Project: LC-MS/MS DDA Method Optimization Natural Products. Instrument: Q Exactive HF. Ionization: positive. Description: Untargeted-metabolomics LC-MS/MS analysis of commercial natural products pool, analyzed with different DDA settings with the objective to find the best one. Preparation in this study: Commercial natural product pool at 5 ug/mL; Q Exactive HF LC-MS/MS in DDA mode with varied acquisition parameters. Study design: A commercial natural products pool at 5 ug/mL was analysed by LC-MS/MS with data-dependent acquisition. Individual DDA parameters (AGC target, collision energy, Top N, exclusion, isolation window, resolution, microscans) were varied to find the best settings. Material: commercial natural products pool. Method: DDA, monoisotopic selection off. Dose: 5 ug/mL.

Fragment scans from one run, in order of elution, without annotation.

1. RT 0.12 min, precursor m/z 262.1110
# +++, >30%
73.047 91.058 239.095
# ++, 10-30%
218.773 221.084
# +, <10%
94.947 116.052 149.833 196.117

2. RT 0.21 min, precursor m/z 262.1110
# +++, >30%
73.047 91.058 239.095
# ++, 10-30%
217.886 221.085
# +, <10%
210.102

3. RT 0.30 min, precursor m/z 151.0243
# +++, >30%
95.050 109.065 116.966 117.966 123.081 128.020 151.024
# ++, 10-30%
80.946 95.086 100.025 105.070 133.105 140.982 148.977

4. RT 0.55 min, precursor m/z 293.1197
# +++, >30%
149.030 191.040 293.120
# ++, 10-30%
132.003 134.019 276.093
# +, <10%
62.982 68.050 77.969 104.009 130.024 131.019 133.011 165.998 183.025 206.087 217.056 275.108

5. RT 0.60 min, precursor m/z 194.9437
# +++, >30%
194.944
# +, <10%
69.882 89.060 95.049 136.048 138.066 153.004 161.805 166.946 176.933 184.956

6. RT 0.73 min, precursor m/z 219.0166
# +++, >30%
159.010
# ++, 10-30%
61.011 116.967 130.982 144.998 157.011 201.000
# +, <10%
80.945 156.997 158.989 168.014 176.970 182.024 203.143 204.964

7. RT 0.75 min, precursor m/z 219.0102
# +++, >30%
159.008 219.010
# ++, 10-30%
61.011 130.982 144.998 157.011 200.999
# +, <10%
116.967 156.998 176.970 203.143 204.965

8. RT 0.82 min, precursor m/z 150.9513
# +++, >30%
61.011 73.047 91.058
# ++, 10-30%
72.938 120.941 135.928 138.951 150.951
# +, <10%
70.958 87.907 90.948 100.024 102.930 105.918 109.015 109.066 114.074 117.918 128.020 136.037

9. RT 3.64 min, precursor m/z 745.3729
# +++, >30%
355.202
# ++, 10-30%
144.081 212.128

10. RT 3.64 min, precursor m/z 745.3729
# +++, >30%
144.081 355.202 356.205
# ++, 10-30%
145.084 212.129
# +, <10%
213.132

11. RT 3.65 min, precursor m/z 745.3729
# +++, >30%
144.081 355.202
# ++, 10-30%
212.128 356.206
# +, <10%
224.129 303.312 357.209

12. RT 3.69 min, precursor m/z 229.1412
# +++, >30%
229.141
# ++, 10-30%
218.002
# +, <10%
94.012 125.904

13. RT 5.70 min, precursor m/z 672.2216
# +++, >30%
301.016 329.011 346.038
# ++, 10-30%
248.095 302.024 303.031 344.021 426.064
# +, <10%
220.099 221.108 222.114

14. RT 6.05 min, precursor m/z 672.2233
# +++, >30%
248.094 301.016 302.021 329.011 330.014 426.064 427.067
# ++, 10-30%
70.066 181.133 249.098 303.028 399.070
# +, <10%
71.069 83.049 153.140 209.128 211.145 221.103 273.967 286.999 291.170 292.174 300.009 303.325 319.028 346.037 398.068 425.052 444.076 445.075 491.367

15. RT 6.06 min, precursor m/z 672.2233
# +++, >30%
301.016 329.011 426.064
# ++, 10-30%
70.066 248.094 302.024 398.068
# +, <10%
181.134 209.129 220.099 291.170 300.022 303.311 303.345 346.036 444.072

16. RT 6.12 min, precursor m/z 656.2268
# +++, >30%
207.068 303.032 305.011 348.053
# ++, 10-30%
206.060 222.115 277.016 287.983 291.170 301.014 357.042 385.037 428.079
# +, <10%
70.066 83.050 152.071 181.134 207.092 209.128 211.144 221.107 224.095 259.989 271.990 302.036 331.026 341.048 347.058 656.226

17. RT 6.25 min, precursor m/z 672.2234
# +++, >30%
301.016 303.032 305.010
# ++, 10-30%
70.066 191.073 207.068 221.107 222.115 259.989 271.989 287.984 347.019 364.049 385.036
# +, <10%
60.045 207.088 211.144 247.989 272.998 291.172 302.026 317.012 319.027

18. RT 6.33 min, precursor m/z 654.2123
# +++, >30%
301.016 302.024 329.011 346.037
# ++, 10-30%
222.115 248.095 303.032 344.021 426.064
# +, <10%
207.067 219.091 220.100 221.108 259.990 287.000 299.018 300.021 328.016

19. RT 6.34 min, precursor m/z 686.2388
# +++, >30%
301.016 329.011
# ++, 10-30%
248.095 302.024 313.987 346.037 426.063
# +, <10%
83.050 181.133 209.129 220.100 221.108 222.116 259.989 277.016 285.993 287.986 291.171 300.014 303.031 328.016 344.021 345.043 361.038 378.064

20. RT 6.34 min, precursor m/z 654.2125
# +++, >30%
301.016 302.021 303.029 329.011 330.014 346.037 347.040
# ++, 10-30%
248.094 249.098 344.021 345.025 427.067
# +, <10%
207.067 220.099 221.104 222.114 223.118 287.000 288.007 304.036 426.064

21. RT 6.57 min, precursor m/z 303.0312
# +++, >30%
301.016 303.032
# ++, 10-30%
191.073 207.092 221.107 222.115 271.989 288.009
# +, <10%
179.073 190.065 192.080 193.089 205.076 206.084 207.072 218.904 220.101 233.971 246.982 257.990 259.989 262.004 266.037 270.982 274.005 287.001

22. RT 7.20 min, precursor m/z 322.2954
# +++, >30%
74.097
# ++, 10-30%
57.071 299.062 303.325
# +, <10%
79.925 128.106 129.992 154.039

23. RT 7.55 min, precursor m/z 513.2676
# +++, >30%
513.267
# ++, 10-30%
217.807 303.320
# +, <10%
276.183 330.948

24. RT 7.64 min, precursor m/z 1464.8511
# +++, >30%
742.413 743.420 744.421
# ++, 10-30%
303.329 543.294 544.299 545.299 588.315 589.319 725.407 726.409 745.429
# +, <10%
196.974 240.258 396.229 590.321 724.399

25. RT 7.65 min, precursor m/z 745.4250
# +++, >30%
745.424
# ++, 10-30%
545.299 546.300 591.331 727.409
# +, <10%
89.123 100.076 219.801 544.296 590.323 736.871

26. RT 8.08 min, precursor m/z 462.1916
# +++, >30%
74.097 255.066 256.068 390.105
# ++, 10-30%
75.100 107.049 217.870 389.102
# +, <10%
57.071 164.171 181.214 256.205 303.332

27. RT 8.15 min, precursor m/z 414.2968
# +++, >30%
74.097 130.087
# ++, 10-30%
57.071 217.940
# +, <10%
67.978 70.066 188.782 261.133 303.312

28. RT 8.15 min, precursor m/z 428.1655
# +++, >30%
74.097
# ++, 10-30%
257.039 355.076
# +, <10%
57.071 58.016 225.243

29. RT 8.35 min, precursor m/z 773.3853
# +++, >30%
419.228 773.384
# ++, 10-30%
572.279
# +, <10%
247.105 248.138 277.049 349.837 458.753 550.196 602.283

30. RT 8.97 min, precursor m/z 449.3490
# +++, >30%
74.097 377.262
# ++, 10-30%
57.071 75.100 376.259
# +, <10%
294.190 303.190

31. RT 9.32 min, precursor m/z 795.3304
# +++, >30%
727.342
# ++, 10-30%
391.194 584.284 630.290
# +, <10%
121.065 160.035 205.095 248.136 294.141 363.163 413.176 460.216 474.200 482.195 513.247 541.241 699.336 749.318

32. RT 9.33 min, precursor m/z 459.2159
# +++, >30%
204.064 214.873 220.953 275.262 303.332

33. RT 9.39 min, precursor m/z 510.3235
# +++, >30%
74.097 105.034
# ++, 10-30%
57.071 106.037
# +, <10%
95.049 105.070 119.086 133.065

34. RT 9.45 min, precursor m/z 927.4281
# +++, >30%
74.097
# ++, 10-30%
105.034 216.901
# +, <10%
122.060 240.101 259.742 286.107 303.313 303.350 391.402

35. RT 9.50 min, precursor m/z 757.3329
# +++, >30%
757.332
# ++, 10-30%
421.182 646.262
# +, <10%
53.982 76.065 303.318 314.066 315.071 333.308 490.205 721.362

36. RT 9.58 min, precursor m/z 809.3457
# +++, >30%
741.359
# ++, 10-30%
405.211 584.285 630.289
# +, <10%
174.050 248.138 294.143 303.327 363.163 427.192 474.207 513.246 541.244 763.341

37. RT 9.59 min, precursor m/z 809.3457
# +++, >30%
742.362
# ++, 10-30%
222.257 405.210 585.282 631.290
# +, <10%
60.048 88.978 102.902 295.083 295.149 323.240 475.200 530.316 584.290 718.136 726.168

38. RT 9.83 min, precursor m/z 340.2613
# +++, >30%
74.097 98.985
# ++, 10-30%
57.071 217.144
# +, <10%
155.047 303.322

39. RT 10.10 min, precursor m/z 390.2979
# +++, >30%
390.300
# ++, 10-30%
74.097 218.275
# +, <10%
113.123 153.964 158.024 241.956 341.335 355.712

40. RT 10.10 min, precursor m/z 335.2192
# +++, >30%
335.219
# ++, 10-30%
303.325
# +, <10%
83.116 168.081 228.100 283.133
